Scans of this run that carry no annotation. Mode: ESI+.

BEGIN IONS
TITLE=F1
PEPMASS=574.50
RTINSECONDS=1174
104.1059 15
184.0740 4
503.2531 43
504.2551 14
505.2536 8
524.3715 15
525.3767 6
559.4679 3
562.3260 100
563.3313 58
564.3273 32
565.3309 10
END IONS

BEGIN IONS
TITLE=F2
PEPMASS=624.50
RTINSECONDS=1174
184.0728 22
355.0699 36
356.0714 8
487.2798 11
503.2508 18
546.3549 39
547.3581 10
562.3298 100
563.3303 36
564.3284 15
604.3067 9
610.1868 45
611.1880 33
611.3706 16
612.1776 23
613.1848 9
615.4466 13
616.1809 10
617.4424 19
618.4396 9
620.2888 28
621.2964 11
END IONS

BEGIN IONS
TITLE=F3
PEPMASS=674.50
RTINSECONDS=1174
133.0862 10
184.0743 47
341.0206 10
429.0847 13
487.2897 10
503.2492 12
524.3802 12
546.3547 33
562.3263 100
563.3323 24
564.3270 12
651.3591 11
653.4450 21
655.3821 68
656.3915 26
656.5017 16
657.3818 18
661.4586 54
662.4565 22
664.4526 14
665.4094 9
669.4831 9
END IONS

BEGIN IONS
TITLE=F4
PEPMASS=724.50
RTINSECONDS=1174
133.0870 4
177.1139 5
184.0736 18
503.2480 9
546.3534 6
562.3294 52
563.3329 21
564.3304 8
680.4534 5
700.4188 10
701.4095 10
701.5599 12
702.5648 6
705.4792 15
706.5046 4
707.4988 5
708.4633 7
710.1899 6
713.5087 4
717.5508 10
718.5626 5
722.5091 100
END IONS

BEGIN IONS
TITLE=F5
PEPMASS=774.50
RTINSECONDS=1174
184.0743 11
503.2526 12
546.3549 13
562.3297 100
563.3281 43
564.3297 11
565.3294 7
638.2734 6
756.5078 6
758.2238 19
759.2141 9
760.2272 10
761.2165 8
762.2158 7
764.0777 9
765.4454 7
766.3175 6
766.5351 94
767.5309 49
768.5350 11
771.4920 6
772.5319 8
END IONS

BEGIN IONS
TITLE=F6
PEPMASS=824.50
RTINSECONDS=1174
284.3311 7
503.2492 12
546.3516 34
547.3446 7
562.3251 100
563.3261 27
564.3226 12
793.5206 6
800.5804 9
801.5264 7
802.4476 6
803.4449 6
807.6974 10
809.4831 8
810.5577 65
811.5555 30
812.1415 6
812.5544 13
814.5703 11
815.4852 8
817.6334 6
821.5241 10
END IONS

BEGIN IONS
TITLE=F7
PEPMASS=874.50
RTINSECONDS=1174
503.2597 14
504.2560 4
524.3728 12
525.3672 4
546.3480 39
547.3627 11
562.3279 100
563.3292 32
564.3300 14
565.3262 5
620.2869 5
636.2736 3
851.5795 6
854.5840 12
855.5874 8
856.6337 4
858.5426 4
861.3976 4
869.5432 6
871.5647 6
872.1229 4
872.4595 4
END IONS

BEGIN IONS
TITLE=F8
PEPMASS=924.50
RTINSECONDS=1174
503.2578 9
524.3677 6
546.3563 58
547.3541 19
562.3322 100
563.3367 34
564.3331 13
627.5462 5
636.2720 6
901.5118 7
902.0549 10
903.0602 5
904.0278 9
904.5794 6
916.0375 6
918.5208 5
919.5350 7
920.0179 6
920.5626 5
920.6392 10
921.6647 7
922.0157 7
END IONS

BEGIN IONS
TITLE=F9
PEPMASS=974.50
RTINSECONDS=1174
503.2592 7
524.3743 6
546.3567 65
547.3567 21
562.3301 100
563.3304 36
564.3250 14
950.6236 3
951.5540 4
952.6772 5
956.5810 3
957.6212 3
961.5484 4
962.0021 4
962.1688 4
963.4999 4
963.5630 3
964.6279 4
965.6352 6
967.5728 3
967.6431 3
971.4818 3
END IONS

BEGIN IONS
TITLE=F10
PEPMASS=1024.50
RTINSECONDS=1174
503.2587 5
524.3708 33
525.3792 10
546.3560 52
547.3571 17
562.3300 100
563.3343 34
564.3331 15
565.3393 3
1001.6921 4
1002.6870 4
1006.6970 3
1007.9393 4
1011.7040 4
1012.7179 6
1013.6940 4
1017.9786 4
1022.6553 4
END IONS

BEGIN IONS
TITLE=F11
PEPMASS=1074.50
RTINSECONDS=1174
503.2546 5
524.3755 6
546.3493 32
547.3535 10
548.3580 4
562.3228 100
563.3276 40
564.3274 15
1050.7400 14
1051.7249 3
1051.9208 4
1052.6698 4
1054.9503 4
1058.5892 5
1060.6979 3
1066.6838 5
1067.6285 3
1068.6660 4
1069.7163 72
1070.7094 46
1071.7139 23
1072.7151 5
END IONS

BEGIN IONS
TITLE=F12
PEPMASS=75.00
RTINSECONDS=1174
53.0015 12
53.0397 6
59.0478 100
60.0452 9
60.0799 7
61.0338 14
65.0370 3
69.0447 21
70.0642 4
72.0802 5
73.0639 4
END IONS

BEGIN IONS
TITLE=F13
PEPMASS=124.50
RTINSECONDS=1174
55.0539 12
58.0643 35
59.0480 48
59.0716 22
65.0379 63
67.0523 15
72.0791 13
73.0649 25
77.0385 18
91.0523 19
92.0550 10
93.0328 20
93.0540 9
106.0635 10
107.0666 14
109.0105 12
114.0940 13
118.0864 100
119.0899 14
120.0797 9
121.0305 48
121.0866 9
END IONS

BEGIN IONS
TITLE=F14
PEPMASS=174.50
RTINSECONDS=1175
57.0701 13
65.0392 13
73.0656 25
77.0400 13
102.0923 13
105.0729 15
107.0474 14
107.0860 13
109.0651 13
121.0294 21
128.0616 14
135.0471 22
135.1016 24
149.0257 91
150.0271 18
157.0812 14
158.0945 12
158.1557 100
162.1132 28
163.0403 16
170.0973 12
171.1516 13
END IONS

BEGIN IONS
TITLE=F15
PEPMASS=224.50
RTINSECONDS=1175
73.0653 9
93.0705 9
121.0270 13
131.0871 10
135.1150 8
145.1010 9
149.0225 100
150.0273 11
158.0277 8
159.0648 24
165.0573 8
177.0536 10
177.1277 15
203.1463 9
205.1581 69
206.1647 8
207.1664 15
217.1070 8
219.0742 8
219.1770 11
220.1794 18
222.1114 8
END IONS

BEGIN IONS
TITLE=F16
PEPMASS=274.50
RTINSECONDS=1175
121.0269 3
149.0216 100
150.0244 13
205.0848 5
END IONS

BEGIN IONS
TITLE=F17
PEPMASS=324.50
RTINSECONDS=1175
91.0535 12
98.9832 12
107.0479 33
147.0793 21
149.0597 49
151.0943 11
181.0854 100
182.0880 14
227.2003 12
237.1480 50
279.2281 15
281.2477 13
295.2271 32
301.1415 31
304.2939 38
305.2681 11
310.2361 19
313.2681 11
317.1137 35
318.1184 14
319.1169 13
321.2272 14
END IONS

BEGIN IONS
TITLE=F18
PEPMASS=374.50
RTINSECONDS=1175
129.0524 24
133.0952 24
135.1186 18
149.0238 100
163.0733 18
267.0020 19
279.2307 31
313.2572 20
319.2671 27
331.2646 77
347.2645 23
349.2808 84
353.2680 22
355.0678 25
355.2830 20
362.2663 18
363.3104 17
365.2171 23
367.3007 20
368.3202 46
370.3107 18
371.3133 28
END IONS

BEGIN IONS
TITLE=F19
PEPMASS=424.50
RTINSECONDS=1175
105.0344 51
279.2333 100
347.3134 37
383.2939 29
387.3254 43
391.3069 45
393.3222 50
399.2814 29
401.2687 69
403.3231 42
404.3312 36
405.3241 40
406.2844 61
407.3439 27
408.2842 37
409.2945 40
411.3207 26
414.3664 31
417.3342 29
419.3105 27
421.3361 53
422.3214 37
END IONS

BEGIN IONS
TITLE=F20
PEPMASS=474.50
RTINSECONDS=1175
147.0656 38
184.0742 34
341.0187 92
341.3030 89
403.3267 32
421.3337 34
429.0918 35
429.3403 42
437.3460 29
445.1249 76
445.3285 35
446.1215 47
447.1238 30
447.3481 62
452.3718 37
457.2355 100
458.2387 37
459.2996 30
461.3289 43
463.3454 48
464.3195 46
465.3498 43
END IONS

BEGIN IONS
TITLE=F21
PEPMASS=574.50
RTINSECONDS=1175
104.1053 16
184.0715 3
503.2529 50
504.2578 25
505.2524 9
524.3712 8
559.4686 3
560.4903 3
562.3251 100
563.3290 65
564.3273 37
565.3298 11
END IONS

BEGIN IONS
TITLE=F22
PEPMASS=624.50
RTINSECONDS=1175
184.0742 26
221.0856 14
355.0737 32
487.2814 14
503.2515 17
524.3789 10
546.3563 42
547.3561 13
562.3295 100
563.3336 34
564.3292 18
610.1862 49
611.1843 35
611.3571 15
612.1783 26
612.3517 9
613.1879 11
617.4388 19
618.4360 13
620.2899 27
621.2936 10
622.2974 11
END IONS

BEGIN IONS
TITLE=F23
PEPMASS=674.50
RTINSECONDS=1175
133.0879 13
184.0744 56
291.2339 19
429.0903 22
487.2972 13
546.3590 22
562.3321 100
563.3359 27
564.3293 19
652.4129 13
653.4369 18
655.3895 91
656.3886 39
656.5011 30
657.3767 17
661.4094 13
661.4573 37
662.4564 30
663.4289 24
664.4531 17
665.4427 20
669.4990 19
END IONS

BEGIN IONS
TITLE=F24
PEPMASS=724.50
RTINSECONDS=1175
133.0853 4
184.0750 18
291.2325 4
503.2545 6
547.3614 5
562.3276 50
563.3270 28
564.3370 7
700.4135 17
701.4146 21
701.5540 11
702.4091 7
702.5492 7
705.4712 21
706.4760 10
708.4950 5
709.4945 4
710.4979 4
711.3708 4
712.1946 9
717.5615 9
722.5109 100
END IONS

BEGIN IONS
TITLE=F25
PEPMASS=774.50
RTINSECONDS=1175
184.0740 8
503.2570 11
546.3480 17
547.3550 7
562.3303 80
563.3303 21
564.3327 12
636.2639 8
750.5177 9
752.5004 7
753.5147 9
755.5094 6
758.2264 16
761.2017 7
763.4269 8
765.5171 6
766.5340 100
767.5302 38
768.1536 7
768.5366 15
769.5707 14
770.1488 12
END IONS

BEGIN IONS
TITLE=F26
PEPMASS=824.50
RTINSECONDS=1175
184.0721 6
503.2582 11
546.3515 22
562.3263 100
563.3303 31
564.3251 12
793.5492 6
800.5844 8
802.5920 10
803.5781 8
805.5112 5
807.5723 6
808.6749 6
810.5516 42
811.5532 31
812.5649 14
814.5366 6
816.5128 8
816.5992 10
817.4683 7
817.6555 8
818.6334 8
END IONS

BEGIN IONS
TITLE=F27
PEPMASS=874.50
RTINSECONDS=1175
284.3399 6
503.2592 13
524.3749 9
546.3569 42
547.3655 9
562.3339 100
563.3341 33
564.3276 11
600.5082 6
837.5601 6
851.5154 7
852.5488 6
854.5717 33
855.6018 12
859.5718 5
861.5203 7
865.5889 11
866.5943 5
867.5618 7
868.5375 9
869.5383 5
871.4080 7
END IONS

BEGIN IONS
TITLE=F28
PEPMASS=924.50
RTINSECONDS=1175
546.3502 41
547.3435 13
562.3273 100
563.3283 35
564.3370 11
901.5479 6
902.0732 7
903.4498 7
904.0564 8
906.2818 6
906.4641 5
907.2811 6
908.6694 9
909.5963 7
910.5287 5
913.5113 6
916.0165 8
918.0168 7
920.0063 12
920.6651 10
921.6573 12
922.0107 12
END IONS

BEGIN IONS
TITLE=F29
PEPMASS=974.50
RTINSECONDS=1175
503.2508 7
524.3701 5
546.3593 65
547.3580 19
548.3621 4
562.3298 100
563.3347 35
564.3362 13
565.3342 5
914.1862 3
952.6721 3
959.5643 7
962.2242 3
962.5900 4
963.0216 4
963.6097 3
964.5898 5
965.6049 4
966.5427 5
966.6460 4
967.6161 4
971.6569 3
END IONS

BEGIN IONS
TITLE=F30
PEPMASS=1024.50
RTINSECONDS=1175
503.2474 5
524.3716 34
525.3778 13
546.3535 51
547.3582 18
548.3509 5
562.3293 100
563.3340 44
564.3293 14
565.3204 4
1003.6252 7
1004.6757 4
1005.7024 3
1006.6572 4
1008.9378 3
1010.7009 8
1011.7098 3
1012.6564 3
1013.6412 3
1013.7249 4
1017.6627 4
1018.6266 8
END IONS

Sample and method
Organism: Homo sapiens
Mass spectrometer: TripleTOF 5600+
Method: SWATH positive mode
Clinical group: NASH with hepatocellular carcinoma
Material: serum
Study: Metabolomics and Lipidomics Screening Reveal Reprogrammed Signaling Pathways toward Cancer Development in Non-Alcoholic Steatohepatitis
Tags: NASH, HCC, Cancer, Metabolomics
